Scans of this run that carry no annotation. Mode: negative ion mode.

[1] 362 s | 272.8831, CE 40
116.9288,100 201.0716,9 202.0788,14 203.0874,14 236.8623,3 254.8730,3 272.8836,23

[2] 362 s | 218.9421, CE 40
115.9554,7 116.9287,36 117.9284,13 118.9261,23 144.9053,6 159.9458,9 162.9160,34 177.9040,9 178.9111,12 201.0715,44 201.8504,92 202.0788,100 203.0873,99 218.9421,18

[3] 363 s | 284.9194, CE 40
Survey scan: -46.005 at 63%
66.9226,3 78.9592,27 96.9701,4 116.9287,75 163.0674,3 201.0712,57 202.0788,100 203.0872,95

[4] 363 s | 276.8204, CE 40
59.9113,3 62.0910,3 78.9591,14 125.9123,3 176.8961,3 201.0716,53 202.0788,100 203.0873,96 259.8167,4 276.8222,8

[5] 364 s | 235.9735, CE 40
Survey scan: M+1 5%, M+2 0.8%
59.0140,58 60.0173,5 99.9257,3 100.9340,2 116.9288,100 133.9679,4 162.9165,5 177.9028,3 177.9594,2 201.0714,7 202.0788,13 203.0871,15

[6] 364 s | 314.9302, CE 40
78.9593,10 96.9700,5 110.0967,4 113.9827,3 116.9287,70 194.9082,5 198.9552,6 201.0714,59 202.0788,100 203.0870,96 235.0036,3 272.8474,5

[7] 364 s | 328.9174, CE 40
78.9591,34 96.9697,21 106.1322,3 201.0712,44 202.0788,92 203.0869,100 266.9198,4 326.2397,3

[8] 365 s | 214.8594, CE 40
78.9592,13 99.9260,3 114.9343,34 116.9288,35 170.9165,5 197.8568,100 201.0715,29 202.0788,56 202.9762,2 203.0868,49 214.8596,66

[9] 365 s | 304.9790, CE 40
59.0140,5 85.0297,14 100.9338,5 144.9059,5 162.9160,28 177.9037,15 178.9115,5 200.9323,5 201.0717,44 201.9403,7 202.0788,87 203.0872,100 218.9429,14 304.9803,33

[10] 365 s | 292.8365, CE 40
96.9603,8 114.9337,6 116.9293,6 190.8594,5 201.0714,48 202.0788,93 202.9777,4 203.0870,100 220.1492,5 221.1548,12 236.1068,6 257.8235,14 274.8265,44 292.8383,10

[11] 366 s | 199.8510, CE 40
58.0093,3 99.9260,31 199.8511,100

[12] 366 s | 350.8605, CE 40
106.8853,4 116.9287,93 184.9832,3 201.0716,50 202.0788,98 202.9760,4 203.0868,100 332.8532,6

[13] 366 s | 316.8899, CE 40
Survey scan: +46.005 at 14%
52.9710,4 59.0139,4 96.9693,3 116.9286,92 117.9295,6 135.1474,3 176.8961,6 194.9066,13 201.0715,46 202.0788,99 203.0871,100 229.1604,9 298.8794,4

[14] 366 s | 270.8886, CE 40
56.0066,3 114.9343,49 201.0716,53 202.0788,100 203.0872,90 270.8891,11

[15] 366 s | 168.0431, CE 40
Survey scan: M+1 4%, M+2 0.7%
78.9591,100 168.0433,6

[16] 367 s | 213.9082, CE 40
78.9591,73 114.9343,5 116.9292,3 169.9071,39 169.9350,3 172.8962,4 197.8571,12 201.0712,49 202.0788,100 203.0870,89 213.9070,14

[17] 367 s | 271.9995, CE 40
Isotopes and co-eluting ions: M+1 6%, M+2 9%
51.8946,3 61.9362,4 78.9592,21 96.9697,45 116.9287,26 145.8909,4 167.9299,7 169.9090,3 185.9411,6 201.0715,51 202.0788,98 203.0868,100 229.9310,11

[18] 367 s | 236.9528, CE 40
59.0139,100 60.0173,9 99.9262,3 116.9287,70 133.9679,5 156.9369,4 177.9588,3 201.0712,15 202.0788,28 203.0869,26

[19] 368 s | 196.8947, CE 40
78.9592,3 116.9287,100

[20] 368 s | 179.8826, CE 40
78.9590,3 99.9258,51 115.9207,15 179.8826,100

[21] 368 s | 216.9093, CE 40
96.9602,32 99.9259,3 116.9287,75 199.8512,100 201.0713,4 202.0788,8 203.0871,6

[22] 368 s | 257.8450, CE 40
97.9314,6 113.9263,2 177.8884,100 201.0713,13 202.0788,23 203.0871,23 257.8438,8

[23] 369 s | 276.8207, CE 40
78.9592,19 116.9289,9 176.8955,14 177.9034,8 194.9060,10 196.8863,5 201.0714,53 201.0930,4 202.0788,93 203.0870,100 244.8309,7 258.8600,5 259.8186,32 276.8204,73

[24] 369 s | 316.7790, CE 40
99.9261,2 116.9287,100 194.9061,7 199.8510,20 201.0714,14 202.0788,30 203.0869,30 216.8539,16 299.7766,11 316.7794,21

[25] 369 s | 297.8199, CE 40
78.9591,46 116.9287,8 117.9292,7 118.9273,5 196.8943,12 197.8953,14 200.8519,7 201.0714,44 202.0788,85 203.0871,87 217.8542,10 262.8186,6 279.8112,100 297.8239,20

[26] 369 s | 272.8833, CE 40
116.9286,100 201.0712,9 202.0788,14 203.0871,16 236.8626,3 254.8717,5 272.8831,23

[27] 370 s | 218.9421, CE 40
100.9337,3 116.9287,37 117.9286,14 118.9260,27 159.9452,3 162.9160,15 177.9030,4 178.9108,8 200.9313,3 201.0716,18 201.8502,100 202.0788,40 203.0870,42 218.9409,11

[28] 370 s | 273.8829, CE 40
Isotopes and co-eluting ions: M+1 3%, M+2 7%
116.9286,86 117.9287,100 171.8873,4 177.9033,7 201.0714,37 202.0788,74 203.0866,78 237.8652,6 255.8728,7 273.8828,39

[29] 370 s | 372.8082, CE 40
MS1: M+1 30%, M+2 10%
116.9286,30 129.9060,3 131.8476,3 178.2321,2 201.0716,48 202.0788,95 203.0872,100 354.7990,4

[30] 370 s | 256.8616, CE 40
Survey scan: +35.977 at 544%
78.9593,4 101.8559,3 201.0714,52 202.0788,100 202.1030,5 203.0874,88 256.8616,4

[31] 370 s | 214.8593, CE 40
78.9591,9 97.9318,2 99.9263,2 114.9342,40 116.9287,40 170.9160,5 197.8568,100 201.0715,23 202.0788,48 203.0873,47 214.8596,72

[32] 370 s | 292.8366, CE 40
96.9602,6 114.9341,7 116.9289,6 176.8958,5 194.9057,5 201.0719,51 202.0788,98 203.0869,100 220.1481,4 221.1559,7 236.1066,5 257.8239,11 274.8262,55 292.8381,11

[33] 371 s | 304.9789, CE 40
85.0297,14 100.9337,6 144.9060,3 162.9163,27 177.9035,19 178.9121,6 179.9184,5 200.9324,7 201.0717,52 201.9396,7 202.0788,98 203.0871,100 218.9433,10 304.9799,33

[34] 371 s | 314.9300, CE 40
59.0069,3 78.9590,4 88.0730,3 108.1282,3 114.9345,4 116.9288,74 125.0956,3 194.9059,6 201.0715,55 202.0788,87 202.9782,4 203.0870,100 222.8830,3 314.9319,6

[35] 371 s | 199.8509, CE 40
54.0548,3 99.9257,34 174.0760,3 199.8512,100

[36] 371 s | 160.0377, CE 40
66.0100,19 89.0239,5 93.0212,6 99.9266,5 100.9263,11 108.0317,6 115.9501,17 116.9289,24 117.9287,53 118.0164,7 133.0269,100 160.0394,52

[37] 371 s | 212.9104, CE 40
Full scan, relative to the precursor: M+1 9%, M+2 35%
78.9592,47 114.9342,5 168.9216,22 195.8634,6 201.0715,52 202.0534,5 202.0788,100 202.9775,3 203.0875,98

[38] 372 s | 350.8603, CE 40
116.9286,100 194.9075,4 201.0714,37 202.0788,74 203.0869,87 296.2436,3 350.8593,4

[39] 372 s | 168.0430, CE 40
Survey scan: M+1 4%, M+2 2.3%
78.9591,100 168.0433,5

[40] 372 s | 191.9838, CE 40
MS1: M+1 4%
59.0139,100 78.9593,8 132.9710,17 174.9013,11 176.9614,8

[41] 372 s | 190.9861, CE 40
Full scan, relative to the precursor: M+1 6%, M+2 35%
59.0141,40 78.9594,35 85.0298,28 87.0091,68 87.9827,41 111.0091,100 131.9733,65

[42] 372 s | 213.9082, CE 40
78.9591,100 115.0617,3 169.9203,19 197.8576,5 201.0717,54 202.0788,91 203.0870,95 213.9094,25

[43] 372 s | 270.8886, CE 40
65.0343,3 93.0454,4 114.9341,74 145.0224,4 201.0711,41 202.0788,100 203.0491,4 203.0867,97 252.8767,4 253.2404,3 270.8873,16

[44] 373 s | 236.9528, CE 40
59.0139,61 60.0172,5 99.9260,2 100.9336,2 116.9286,100 133.9681,3 162.9163,4 177.9024,2 177.9584,2 201.0710,7 202.0788,15 203.0866,14

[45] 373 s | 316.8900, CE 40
59.0141,6 78.0908,3 97.0980,3 116.9287,98 176.8949,3 191.1577,4 194.9057,23 201.0714,58 202.0788,100 203.0873,88 229.1610,11 231.9503,3 292.2144,4 298.8818,4

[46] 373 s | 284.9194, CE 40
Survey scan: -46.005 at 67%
78.9593,10 116.9287,71 140.1800,3 196.8959,6 201.0718,53 202.0788,85 203.0872,100 276.2040,3

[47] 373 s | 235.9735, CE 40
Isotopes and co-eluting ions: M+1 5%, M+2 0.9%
59.0138,60 60.0171,5 99.9258,4 100.9336,3 116.9286,100 133.9680,3 162.9155,4 177.9584,2 201.0712,8 202.0788,15 203.0867,15

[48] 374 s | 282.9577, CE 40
59.0138,18 78.9592,26 200.9555,20 201.0274,3 201.0715,43 202.0788,100 203.0868,97 219.0805,4

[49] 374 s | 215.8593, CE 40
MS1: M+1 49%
114.9341,20 116.9287,52 117.9291,14 130.0451,3 198.8571,45 199.8512,59 199.8729,5 201.0715,49 202.0788,100 202.9775,5 203.0871,97 215.8595,32

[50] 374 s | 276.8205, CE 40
59.0054,3 77.9248,4 78.9592,17 102.0561,4 116.9290,7 176.8961,5 196.8951,6 198.8957,5 201.0719,48 202.0788,100 203.0871,93 258.8618,11 259.8186,10 276.8200,23

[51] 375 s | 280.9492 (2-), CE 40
78.9591,100 134.0473,28 201.0712,19 202.0788,41 203.0869,35 232.8555,4 233.8527,9 250.8677,2 294.8119,2 313.8205,7 427.8501,4 481.9454,3 482.9401,9 500.9550,2

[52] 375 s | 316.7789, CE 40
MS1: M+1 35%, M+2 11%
99.9262,3 116.9286,100 194.9058,7 195.9080,2 199.8517,15 201.0495,3 201.0713,34 202.0788,53 203.0871,54 216.8543,13 229.1604,6 299.7756,9 316.7799,15

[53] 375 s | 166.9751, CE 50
68.9962,70 77.1103,25 78.9590,54 79.9578,26 120.9417,35 138.9531,83 148.9737,100

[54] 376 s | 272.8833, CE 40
78.9592,2 116.9287,100 194.9006,3 201.0713,12 202.0788,19 203.0870,20 236.8616,3 254.8694,6 272.8835,26

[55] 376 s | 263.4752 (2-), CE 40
78.9591,26 107.0364,4 134.0473,100 198.9059,7 201.0710,15 202.0788,28 203.0870,27 260.8618,7 278.8716,46 279.8737,4 296.8837,3 315.9490,2 392.9040,10 410.9134,6

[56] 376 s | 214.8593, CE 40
114.9344,40 116.9289,35 197.8570,100 201.0717,14 202.0788,25 203.0873,28 214.8599,66

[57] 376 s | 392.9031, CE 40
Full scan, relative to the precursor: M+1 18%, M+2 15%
78.9592,7 198.9052,6 201.0715,15 202.0788,27 203.0870,28 260.8613,13 278.8718,100 296.8827,4 374.8939,3 392.9037,27

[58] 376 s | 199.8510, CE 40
78.9851,2 99.9258,38 105.0821,2 123.9654,2 199.8512,100

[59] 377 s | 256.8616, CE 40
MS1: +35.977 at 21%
78.9592,43 201.0717,51 202.0788,98 203.0233,4 203.0871,100 238.8514,7 256.8617,38

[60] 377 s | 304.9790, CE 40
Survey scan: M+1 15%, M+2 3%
85.0295,13 99.9258,5 100.9344,6 144.9062,7 162.9164,35 177.9036,21 178.9112,11 179.9202,4 201.0718,55 201.9405,5 202.0788,93 203.0872,100 218.9444,13 304.9797,37

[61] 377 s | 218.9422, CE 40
100.9337,4 116.9287,39 117.9288,13 118.9259,27 144.9055,3 162.9162,23 177.9027,7 178.9120,10 200.9321,4 201.0717,20 201.8505,100 202.0788,41 203.0872,40 218.9423,18

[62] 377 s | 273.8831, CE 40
78.9592,5 85.9239,3 103.9509,3 116.9286,58 117.9288,70 120.9858,3 145.0981,4 160.0901,3 177.9032,9 200.0574,4 201.0714,56 202.0788,100 203.0868,99 273.8830,35

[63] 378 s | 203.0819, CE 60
59.0139,92 115.0966,4 201.0712,100 201.0930,8

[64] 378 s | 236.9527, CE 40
59.0139,39 60.0173,6 78.9592,3 99.9260,2 116.9287,100 162.9166,5 177.9034,3 201.0714,11 202.0788,25 203.0872,24

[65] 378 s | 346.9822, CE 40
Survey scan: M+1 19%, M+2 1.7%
99.9254,3 100.9338,8 114.0511,2 115.9447,3 116.9286,100 125.9656,5 178.9925,5 179.9762,3 201.0714,31 202.0788,57 203.0868,56 222.9823,7 266.9725,7 346.9818,5

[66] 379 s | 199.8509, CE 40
59.0139,100 99.9259,5 100.9264,2 157.0360,5 159.0152,3

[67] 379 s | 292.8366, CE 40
96.9602,6 114.9345,7 116.9288,7 192.9118,4 201.0309,3 201.0716,48 202.0788,100 203.0872,96 220.1470,4 221.1541,5 236.1057,4 257.8240,9 274.8272,35 292.8377,8

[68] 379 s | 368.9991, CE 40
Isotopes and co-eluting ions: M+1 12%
78.9593,12 96.9698,24 100.9337,3 147.0046,2 150.9778,2 201.0715,56 201.0953,3 202.0788,100 203.0872,96 271.0239,4 368.9983,4

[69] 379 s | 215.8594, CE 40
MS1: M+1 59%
54.0351,3 57.9336,2 114.9342,11 116.9288,35 117.9288,15 198.8569,33 199.8511,47 201.0713,59 201.0929,5 202.0788,90 203.0870,100 215.8597,26

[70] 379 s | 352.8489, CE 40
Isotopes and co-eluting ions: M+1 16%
67.0291,3 78.9592,9 116.9286,29 196.8951,10 201.0716,49 202.0788,100 203.0520,3 203.0871,98 219.0798,3 334.8405,16

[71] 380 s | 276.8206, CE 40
53.9475,3 78.9592,13 116.9284,4 176.8959,5 196.8970,5 198.8955,4 201.0713,56 202.0788,98 202.9779,3 203.0870,100 258.8616,9 259.8187,10 276.8202,22

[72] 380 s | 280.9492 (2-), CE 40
78.9592,100 134.0475,34 201.0715,47 201.0931,4 202.0788,90 202.1032,5 203.0869,96 232.8560,3 233.8542,8 250.8655,3 295.8112,4 313.8206,8 482.9397,7 483.9354,3

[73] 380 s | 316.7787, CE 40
102.0566,3 116.9287,100 128.0357,7 176.8952,4 194.9066,10 199.8511,14 201.0717,34 202.0788,62 203.0868,68 216.8547,10 229.1590,3 298.8782,3 299.7778,6 316.7793,15

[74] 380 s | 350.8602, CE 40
83.8766,2 116.9286,76 194.9060,3 201.0714,52 202.0788,98 203.0524,3 203.0872,100 332.8463,3

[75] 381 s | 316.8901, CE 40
59.0140,3 116.9288,100 128.0358,6 146.0464,3 176.8956,6 194.9065,11 199.8513,13 201.0718,37 202.0534,3 202.0788,69 202.9768,3 203.0873,72 216.8540,10 299.7782,7

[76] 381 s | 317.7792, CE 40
59.0141,6 116.9289,19 117.9284,15 128.0351,3 136.1125,2 200.8511,3 201.0720,44 202.0788,92 203.0870,100 229.1588,2 317.7791,4

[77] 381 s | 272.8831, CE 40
116.9286,100 201.0712,7 202.0788,13 203.0868,12 236.8627,3 254.8729,4 272.8834,26

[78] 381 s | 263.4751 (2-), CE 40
54.1120,2 55.4083,3 66.5044,3 78.9593,10 134.0474,42 198.9061,3 201.0715,48 202.0788,93 203.0871,100 212.0900,3 255.0211,3 260.8618,3 278.8722,19 392.9042,4

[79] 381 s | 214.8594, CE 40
78.9591,4 97.9318,2 99.9261,2 114.9342,39 116.9288,37 197.8568,100 201.0713,14 202.0788,26 203.0872,25 214.8596,68

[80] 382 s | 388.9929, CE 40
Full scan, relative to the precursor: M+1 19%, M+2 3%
99.9262,3 100.9341,6 116.9287,100 170.0636,4 180.9485,3 201.0714,47 202.0563,2 202.0788,94 203.0869,95 221.0036,4 264.9914,4 388.9963,6

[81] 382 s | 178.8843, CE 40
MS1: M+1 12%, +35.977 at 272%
78.9590,100 87.0087,3 96.9695,13 99.9260,5 161.0457,2

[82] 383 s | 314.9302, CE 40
79.8998,4 114.9341,7 116.9285,100 117.9830,4 177.0414,4 194.9059,6 201.0715,59 202.0788,95 203.0870,99 238.8798,5 245.9696,3

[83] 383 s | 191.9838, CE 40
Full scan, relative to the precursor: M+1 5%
59.0140,100 115.0748,8 132.9712,14 174.9022,9 175.9097,11 176.9613,12

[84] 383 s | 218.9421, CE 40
116.9285,39 117.9286,11 118.9261,27 144.9054,4 159.9447,4 162.9160,23 177.9026,5 178.9109,10 200.9316,5 201.0712,20 201.8502,100 202.0788,39 203.0866,36 218.9411,15

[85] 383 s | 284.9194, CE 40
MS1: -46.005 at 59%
55.9266,3 58.0299,4 96.0094,7 116.9288,98 128.0353,4 196.8951,8 201.0715,48 202.0788,100 203.0873,93

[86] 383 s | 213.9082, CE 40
59.0137,5 78.9592,63 169.9194,14 197.8574,10 201.0715,54 201.1514,4 202.0788,99 203.0872,100 213.9105,9

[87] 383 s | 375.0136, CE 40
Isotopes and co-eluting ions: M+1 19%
93.0694,3 116.9286,19 201.0714,63 202.0788,94 203.0872,100 310.0994,4 375.0113,4

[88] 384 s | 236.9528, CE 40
59.0139,55 60.0172,4 99.9257,4 100.9338,2 116.9286,100 133.9676,3 162.9162,4 177.9034,3 177.9584,2 178.9107,2 201.0715,9 202.0788,19 203.0868,17

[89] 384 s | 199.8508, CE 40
54.3330,2 67.2709,3 71.5380,2 88.2845,2 97.1942,2 99.9259,35 116.7116,2 134.7535,2 199.8510,100

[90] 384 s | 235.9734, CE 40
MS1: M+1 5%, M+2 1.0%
59.0138,29 60.0175,7 61.0182,4 65.9039,3 116.9286,57 117.9288,62 159.8945,3 163.9162,4 178.9052,5 194.9069,4 201.0714,55 202.0788,100 202.9795,3 203.0870,94

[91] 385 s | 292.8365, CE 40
96.9608,5 114.9346,9 116.9291,7 192.9122,4 194.9065,5 201.0716,43 202.0788,100 203.0874,89 219.0828,4 221.1549,7 236.1064,4 257.8242,12 274.8271,43 292.8387,15

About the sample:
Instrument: Thermo Orbitrap Exploris 120
Run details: run type: pooled QC; material: Colon; chromatography: HILIC; Atlantis Premier BEH Z-HILIC Column (2.1 × 100 mm, 1.7 μm)
Project: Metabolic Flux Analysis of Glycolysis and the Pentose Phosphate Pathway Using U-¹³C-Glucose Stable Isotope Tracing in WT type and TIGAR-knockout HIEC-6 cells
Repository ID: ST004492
